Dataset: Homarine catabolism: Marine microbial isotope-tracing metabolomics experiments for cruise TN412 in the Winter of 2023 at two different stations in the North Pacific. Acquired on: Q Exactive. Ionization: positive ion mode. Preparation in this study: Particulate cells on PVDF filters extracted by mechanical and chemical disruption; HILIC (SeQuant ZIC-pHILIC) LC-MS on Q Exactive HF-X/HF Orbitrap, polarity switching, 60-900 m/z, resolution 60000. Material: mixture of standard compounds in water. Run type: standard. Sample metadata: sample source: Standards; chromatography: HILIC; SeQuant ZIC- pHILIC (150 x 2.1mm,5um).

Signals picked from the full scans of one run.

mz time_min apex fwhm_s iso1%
336.326 6.16 6.5e4 152 -
297.049 6.16 5.3e4 38 -
223.097 6.16 4.1e4 30 -
252.967 6.16 3.2e4 13 -
492.324 6.18 3.9e4 26 -
243.207 6.18 3.6e4 10 -
401.248 6.21 3.5e4 25 -
272.970 6.23 3.6e5 436 -
154.086 6.23 3.2e4 5 -
256.166 6.24 7.3e4 36 -
67.042 6.24 3.4e4 24 -
338.181 6.24 3.4e4 19 -
277.199 6.26 1.7e5 217 -
115.076 6.26 4.3e4 35 -
420.146 6.27 3.3e4 15 -
102.067 6.29 3.5e5 4 -
167.093 6.29 3.5e5 4 -
181.109 6.29 3.3e5 7 -
127.087 6.29 3.1e5 4 -
165.077 6.29 3.1e5 8 -
166.098 6.29 2.9e5 4 -
126.103 6.29 2.9e5 4 -
142.098 6.29 2.7e5 5 -
115.087 6.29 2.7e5 4 -
108.056 6.29 2.7e5 4 -
75.056 6.29 2.6e5 16 -
111.056 6.29 2.6e5 4 -
109.076 6.29 2.5e5 4 -
175.098 6.29 2.5e5 5 -
116.082 6.29 2.5e5 4 -
145.097 6.29 2.4e5 8 -
150.103 6.29 2.4e5 5 -
165.114 6.29 2.3e5 4 -
176.093 6.29 2.3e5 5 -
148.087 6.29 2.2e5 4 -
207.124 6.29 2.2e5 77 -
138.103 6.29 2.2e5 4 -
111.092 6.29 2.2e5 4 -
177.114 6.29 2.1e5 8 -
99.067 6.29 2.0e5 4 -
153.077 6.29 1.9e5 5 -
100.051 6.29 1.8e5 4 -
144.077 6.29 1.7e5 5 -
195.088 6.29 1.7e5 5 -
96.056 6.29 1.7e5 5 -
139.087 6.29 1.5e5 6 -
100.040 6.29 1.5e5 4 -
195.124 6.29 1.4e5 4 -
143.082 6.29 1.4e5 4 -
99.092 6.29 1.4e5 5 -
135.067 6.29 1.3e5 4 -
234.135 6.29 1.3e5 4 -
189.114 6.29 1.2e5 5 -
87.092 6.29 1.2e5 5 -
123.056 6.29 1.1e5 5 -
233.114 6.29 1.1e5 5 -
100.087 6.29 1.0e5 5 -
71.061 6.29 1.0e5 7 -
129.066 6.29 9.3e4 5 -
173.082 6.29 9.0e4 6 -
121.076 6.29 9.0e4 3 -
69.045 6.29 8.8e4 5 -
236.114 6.29 8.6e4 4 -
72.045 6.29 7.2e4 5 -
93.045 6.29 7.1e4 8 -
68.050 6.29 6.8e4 6 -
141.102 6.29 6.2e4 13 -
262.143 6.29 5.8e4 6 -
91.051 6.29 5.5e4 12 -
234.098 6.29 4.7e4 4 -
186.124 6.29 4.0e4 7 -
170.129 6.29 3.9e4 5 -
105.067 6.29 3.8e4 8 -
198.124 6.29 3.7e4 7 -
115.051 6.29 3.7e4 16 -
127.073 6.32 6.7e4 54 -
112.421 6.32 4.6e4 14 -
362.093 6.32 3.2e4 22 -
313.176 6.33 9.9e4 49 -
193.134 6.33 6.6e4 131 -
144.066 6.36 1.4e5 37 -
112.175 6.36 4.4e4 6 -
170.079 6.36 3.4e4 15 -
335.158 6.38 4.1e4 26 -
158.154 6.38 3.9e4 42 -
164.137 6.38 3.8e4 8 -
421.166 6.39 6.1e4 13 -
369.135 6.39 4.8e4 10 -
65.027 6.39 3.0e4 16 -
368.115 6.41 4.0e4 13 -
316.285 6.41 3.1e4 14 -
310.061 6.42 5.3e4 15 -
89.108 6.42 3.1e4 42 -
338.181 6.44 3.6e4 8 -
506.040 6.44 3.2e4 15 -
261.121 6.47 1.3e5 92 -
335.978 6.47 5.1e4 65 -
122.097 6.47 3.1e4 19 -
112.062 6.48 6.0e4 13 -
298.097 6.48 4.7e4 55 -
149.117 6.48 3.6e4 15 -
319.055 6.50 3.3e4 28 -
163.098 6.51 3.5e5 4 -
117.066 6.51 3.4e5 4 -
179.093 6.51 3.2e5 5 -
99.067 6.51 3.0e5 5 -
126.066 6.51 3.0e5 4 -
166.123 6.51 2.9e5 4 -
102.067 6.51 2.9e5 7 -
175.098 6.51 2.8e5 6 -
164.093 6.51 2.7e5 4 -
167.093 6.51 2.7e5 4 -
139.098 6.51 2.6e5 4 -
128.082 6.51 2.4e5 4 -
89.072 6.51 2.3e5 4 -
166.098 6.51 2.3e5 4 -
109.076 6.51 2.2e5 4 -
152.082 6.51 2.2e5 4 -
202.109 6.51 2.2e5 5 -
165.114 6.51 2.1e5 4 -
111.092 6.51 2.1e5 4 -
126.103 6.51 2.1e5 5 -
138.066 6.51 2.0e5 4 -
141.077 6.51 1.9e5 5 -
150.103 6.51 1.9e5 9 -
148.087 6.51 1.8e5 4 -
108.056 6.51 1.8e5 4 -
115.087 6.51 1.7e5 7 -
176.093 6.51 1.7e5 4 -
116.082 6.51 1.7e5 5 -
232.120 6.51 1.7e5 4 -
138.103 6.51 1.6e5 4 -
127.087 6.51 1.5e5 4 -
100.051 6.51 1.5e5 5 -
134.071 6.51 1.4e5 5 -
195.124 6.51 1.4e5 4 -
153.077 6.51 1.3e5 5 -
234.135 6.51 1.3e5 4 -
191.093 6.51 1.3e5 5 -
195.088 6.51 1.2e5 5 -
143.082 6.51 1.1e5 7 -
142.098 6.51 1.1e5 5 -
96.056 6.51 1.0e5 5 -
139.087 6.51 1.0e5 6 -
123.056 6.51 1.0e5 6 -
144.077 6.51 9.1e4 4 -
121.076 6.51 8.5e4 7 -
85.040 6.51 7.8e4 8 -
107.061 6.51 7.2e4 5 -
228.123 6.51 6.8e4 6 -
165.062 6.51 6.3e4 10 -
130.061 6.51 5.5e4 13 -
88.051 6.51 5.1e4 81 -
186.124 6.51 5.0e4 7 -
94.546 6.51 4.7e4 10 -
206.140 6.51 4.5e4 9 -
69.045 6.51 4.3e4 9 -
96.045 6.51 4.2e4 33 -
70.066 6.53 9.8e4 85 -
405.200 6.53 6.0e4 59 -
105.045 6.53 5.1e4 99 -
96.089 6.55 3.5e5 197 -
121.072 6.56 1.3e5 10 -
107.967 6.56 3.4e4 56 -
398.375 6.58 9.7e4 13 -
62.037 6.58 7.7e4 10 -
316.189 6.59 8.8e4 50 -
392.288 6.59 3.0e4 6 -
311.020 6.61 1.6e5 14 -
385.102 6.61 6.2e4 59 -
163.075 6.61 4.2e4 11 -
67.042 6.61 3.6e4 16 -
355.934 6.61 3.2e4 17 -
256.264 6.62 2.3e5 219 -
228.196 6.62 9.9e4 84 -
112.175 6.62 6.8e4 12 -
112.421 6.64 4.6e4 17 -
103.087 6.65 2.9e5 5 -
316.285 6.65 3.1e4 10 -
248.170 6.67 7.4e4 64 -
226.180 6.67 4.9e4 54 -
158.154 6.67 4.1e4 40 -
115.095 6.67 3.0e4 32 -
212.074 6.68 7.9e4 18 -
227.177 6.68 3.3e4 16 -
186.944 6.68 3.0e4 10 -
310.311 6.70 3.5e4 58 -
77.039 6.71 4.6e4 30 -
325.038 6.73 4.7e4 27 -
218.978 6.73 4.1e4 17 -
217.305 6.73 3.8e4 22 -
112.200 6.73 3.4e4 19 -
116.082 6.73 3.0e4 10 -
171.065 6.74 1.2e5 19 -
210.058 6.74 7.0e4 15 -
95.050 6.74 6.8e4 29 -
338.056 6.74 6.0e4 17 -
339.345 6.76 3.0e5 310 15
193.095 6.76 1.4e5 18 -
159.065 6.76 7.6e4 29 -
335.158 6.76 3.9e4 22 -
89.060 6.76 3.6e4 25 -
163.076 6.76 3.4e4 37 -
492.324 6.76 3.3e4 11 -
206.103 6.78 2.5e5 29 12
102.092 6.79 2.6e5 116 -
118.123 6.79 4.7e4 14 -
297.049 6.79 4.2e4 42 -
380.192 6.79 4.1e4 19 -
226.211 6.79 3.4e4 6 -
223.096 6.79 3.4e4 35 -
217.107 6.81 8.8e4 21 -
357.116 6.81 4.5e4 16 -
84.012 6.82 3.3e4 12 -
107.050 6.82 3.2e4 28 -
338.181 6.84 5.1e4 17 -
159.031 6.84 3.7e4 48 -
221.147 6.85 3.2e4 14 -
298.028 6.85 3.0e4 29 -
131.070 6.87 9.6e4 17 -
352.160 6.87 5.4e4 14 -
112.421 6.87 4.9e4 5 -
68.050 6.87 3.3e4 34 -
215.088 6.87 3.2e4 8 -
312.041 6.88 1.4e5 50 -
139.018 6.88 1.1e5 19 -
266.124 6.88 1.1e5 40 -
343.137 6.88 9.1e4 24 -
315.301 6.88 5.2e4 24 -
339.130 6.90 1.5e5 28 -
251.985 6.90 6.5e4 53 -
234.097 6.90 4.8e4 38 -
147.081 6.90 3.3e4 18 -
172.072 6.90 3.2e4 6 -
137.082 6.91 2.4e5 4 -
151.098 6.91 2.0e5 5 -
136.087 6.91 1.7e5 4 -
141.051 6.91 1.7e5 36 18
117.066 6.91 1.6e5 4 -
179.093 6.91 1.6e5 4 -
123.067 6.91 1.5e5 5 -
154.098 6.91 1.4e5 4 -
149.082 6.91 1.4e5 4 -
152.082 6.91 1.4e5 4 -
126.066 6.91 1.4e5 5 -
163.098 6.91 1.3e5 4 -
164.093 6.91 1.2e5 4 -
141.077 6.91 1.2e5 5 -
115.087 6.91 1.1e5 5 -
99.067 6.91 9.7e4 4 -
126.103 6.91 9.7e4 5 -
175.098 6.91 8.4e4 11 -
116.082 6.91 7.9e4 5 -
138.103 6.91 6.9e4 8 -
112.051 6.91 6.8e4 6 -
142.098 6.91 6.2e4 4 -
94.546 6.91 6.0e4 19 -
366.212 6.91 4.9e4 21 -
230.140 6.91 4.2e4 40 -
162.985 6.91 3.9e4 18 -
100.087 6.91 3.6e4 14 -
111.039 6.91 3.5e4 35 -
69.045 6.91 3.4e4 5 -
360.324 6.91 3.1e4 8 -
234.185 6.93 5.5e4 94 -
115.076 6.93 4.9e4 38 -
213.094 6.94 4.6e4 30 -
91.042 6.94 3.6e4 34 -
270.965 6.94 3.2e4 27 -
72.045 6.96 3.9e4 12 -
392.288 6.97 4.1e4 37 -
89.108 6.97 3.0e4 18 -
354.051 6.99 1.9e5 48 -
206.028 6.99 8.7e4 39 -
115.123 6.99 6.0e4 36 -
204.994 6.99 4.2e4 48 -
282.030 6.99 3.6e4 47 -
82.014 7.00 1.2e5 33 -
151.098 7.02 2.4e5 4 -
136.087 7.02 2.3e5 4 -
123.067 7.02 2.3e5 4 -
149.082 7.02 1.9e5 4 -
138.066 7.02 1.7e5 4 -
163.098 7.02 1.6e5 4 -
99.067 7.02 1.6e5 4 -
154.098 7.02 1.6e5 4 -
139.098 7.02 1.5e5 4 -
164.093 7.02 1.4e5 4 -
109.076 7.02 1.3e5 5 -
165.077 7.02 1.3e5 12 -
167.093 7.02 1.3e5 5 -
111.092 7.02 1.2e5 4 -
165.114 7.02 1.2e5 4 -
108.056 7.02 1.1e5 5 -
176.093 7.02 9.7e4 8 -
126.103 7.02 9.6e4 4 -
148.087 7.02 9.4e4 6 -
166.123 7.02 9.2e4 5 -
156.077 7.02 9.1e4 4 -
123.056 7.02 7.3e4 5 -
143.082 7.02 7.1e4 6 -
134.072 7.02 6.8e4 5 -
233.113 7.02 6.2e4 15 -
184.108 7.02 5.7e4 5 -
96.056 7.02 5.7e4 4 -
121.076 7.02 5.6e4 5 -
135.067 7.02 5.2e4 7 -
139.087 7.02 4.9e4 5 -
173.082 7.02 4.9e4 7 -
85.040 7.02 4.5e4 31 -
71.061 7.02 4.3e4 5 -
96.045 7.02 4.1e4 26 -
198.124 7.02 3.3e4 21 -
107.061 7.02 3.3e4 22 -
226.108 7.02 3.2e4 13 -
125.108 7.05 7.1e4 76 -
143.049 7.05 3.2e4 17 -
95.050 7.06 5.6e4 4 -
112.175 7.06 4.6e4 7 -
216.095 7.08 4.0e4 15 -
168.985 7.11 5.1e4 31 -
225.207 7.13 1.5e5 54 15
72.081 7.14 1.6e5 116 -
119.082 7.16 1.0e5 6 -
245.096 7.16 3.1e4 19 -
150.027 7.17 3.2e4 21 -
112.062 7.19 5.0e4 17 -
215.089 7.19 3.1e4 6 -
400.047 7.19 3.0e4 25 -
112.051 7.20 5.0e4 11 -
230.140 7.20 3.0e4 10 -
94.546 7.22 5.2e4 22 -
109.102 7.22 3.3e4 16 -
141.077 7.23 4.5e4 8 -
445.165 7.23 3.9e4 36 -
147.003 7.26 2.2e5 41 -
267.033 7.26 4.8e4 21 -
394.171 7.26 3.5e4 17 -
139.050 7.28 4.0e4 43 -
250.051 7.29 8.9e4 40 -
343.137 7.31 6.8e4 12 -
128.082 7.31 6.0e4 9 -
154.086 7.31 4.0e4 49 -
84.012 7.31 3.4e4 24 -
330.264 7.31 3.2e4 26 -
99.067 7.31 3.2e4 11 -
336.096 7.32 4.6e4 14 -
85.048 7.34 1.5e5 26 -
271.017 7.34 9.2e4 37 -
171.138 7.34 3.9e4 87 -
179.093 7.34 3.8e4 5 -
352.036 7.35 8.3e4 20 -
94.547 7.35 5.4e4 13 -
290.049 7.37 1.7e5 38 26
289.015 7.37 7.6e4 29 -
145.099 7.37 5.2e4 13 -
325.114 7.39 6.8e4 21 -
177.055 7.39 4.7e4 12 -
313.144 7.39 4.2e4 6 -
152.047 7.39 3.6e4 54 -
249.022 7.40 1.1e5 38 -
329.280 7.40 5.7e4 6 -
358.091 7.40 5.3e4 29 -
186.076 7.42 7.9e4 18 -
358.079 7.42 4.0e4 17 -
227.174 7.42 3.6e4 5 -
373.036 7.43 1.1e5 18 -
208.063 7.43 7.2e4 17 -
99.075 7.43 5.5e4 13 -
132.102 7.43 5.2e4 18 -
95.019 7.43 4.4e4 11 -
225.072 7.45 9.0e4 14 -
165.068 7.45 8.0e4 16 -
378.057 7.45 7.7e4 9 -
168.033 7.45 4.8e4 17 -
215.088 7.45 4.8e4 12 -
216.096 7.45 4.0e4 8 -
119.082 7.46 1.0e5 15 -
127.445 7.46 9.3e4 7 -
201.091 7.48 7.6e4 15 -
68.025 7.48 7.0e4 14 -
248.088 7.48 5.2e4 12 -
128.079 7.49 1.5e5 9 -
130.086 7.49 6.6e4 46 -
267.033 7.49 6.4e4 14 -
127.179 7.49 6.3e4 14 -
146.081 7.51 9.0e4 16 -
93.041 7.51 6.9e4 19 -
503.119 7.52 3.5e5 10 -
112.051 7.52 6.2e4 32 -
245.117 7.54 2.2e5 15 -
182.013 7.54 1.5e5 42 -
435.107 7.54 1.4e5 16 -
422.111 7.54 1.4e5 17 -
126.702 7.54 9.9e4 9 -
365.205 7.54 9.2e4 13 -
223.039 7.54 8.7e4 31 -
405.076 7.54 8.6e4 10 -
126.092 7.54 7.5e4 7 -
271.132 7.54 7.4e4 7 -
